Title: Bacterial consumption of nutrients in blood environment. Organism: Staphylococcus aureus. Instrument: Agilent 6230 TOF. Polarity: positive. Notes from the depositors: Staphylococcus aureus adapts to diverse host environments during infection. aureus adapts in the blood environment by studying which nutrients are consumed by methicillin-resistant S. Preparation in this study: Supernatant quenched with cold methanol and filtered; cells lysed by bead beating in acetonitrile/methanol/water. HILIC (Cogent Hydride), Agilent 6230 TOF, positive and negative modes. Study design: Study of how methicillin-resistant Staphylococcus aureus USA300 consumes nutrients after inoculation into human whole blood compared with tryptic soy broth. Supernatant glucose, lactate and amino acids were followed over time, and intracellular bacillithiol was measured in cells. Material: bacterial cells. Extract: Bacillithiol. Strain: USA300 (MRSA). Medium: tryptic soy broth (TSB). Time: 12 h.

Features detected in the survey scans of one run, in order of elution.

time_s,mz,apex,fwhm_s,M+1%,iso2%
708,451.168,2.1e4,6,-,-
708,620.318,1.4e4,6,-,-
708,429.176,1.2e4,27,-,-
708,708.384,1.2e4,7,58,-
708,249.136,1.1e4,10,-,-
708,203.144,8.3e3,7,-,-
708,158.154,8.0e3,13,-,-
708,743.434,7.7e3,13,54,-
708,267.070,7.3e3,8,-,-
708,880.400,7.0e3,5,-,-
708,195.124,5.7e3,33,-,-
708,509.125,5.7e3,5,-,-
709,686.402,4.7e4,5,43,-
709,217.195,4.1e4,6,-,-
709,191.081,3.5e4,6,-,-
709,576.357,2.7e4,6,-,-
709,315.207,2.4e4,5,-,-
709,359.173,1.9e4,5,-,-
709,287.239,1.6e4,8,-,-
709,264.198,1.5e4,6,-,-
709,495.247,1.3e4,6,-,-
709,227.148,1.2e4,9,-,-
709,708.266,1.1e4,6,-,-
709,391.193,1.1e4,4,-,-
709,407.202,9.2e3,6,-,-
709,232.111,9.1e3,17,-,-
709,165.146,8.5e3,47,-,-
709,218.157,8.4e3,34,-,-
709,221.155,7.3e3,5,-,-
709,56.050,7.3e3,6,-,-
709,170.102,7.2e3,16,-,-
709,343.711,7.0e3,4,-,-
709,375.203,6.8e3,6,-,-
709,413.336,5.5e3,5,-,-
710,318.106,2.8e4,7,-,-
710,288.686,2.1e4,7,46,-
710,506.144,1.2e4,5,-,-
710,575.210,8.9e3,4,-,-
710,497.229,8.9e3,6,-,-
710,800.259,7.5e3,8,-,-
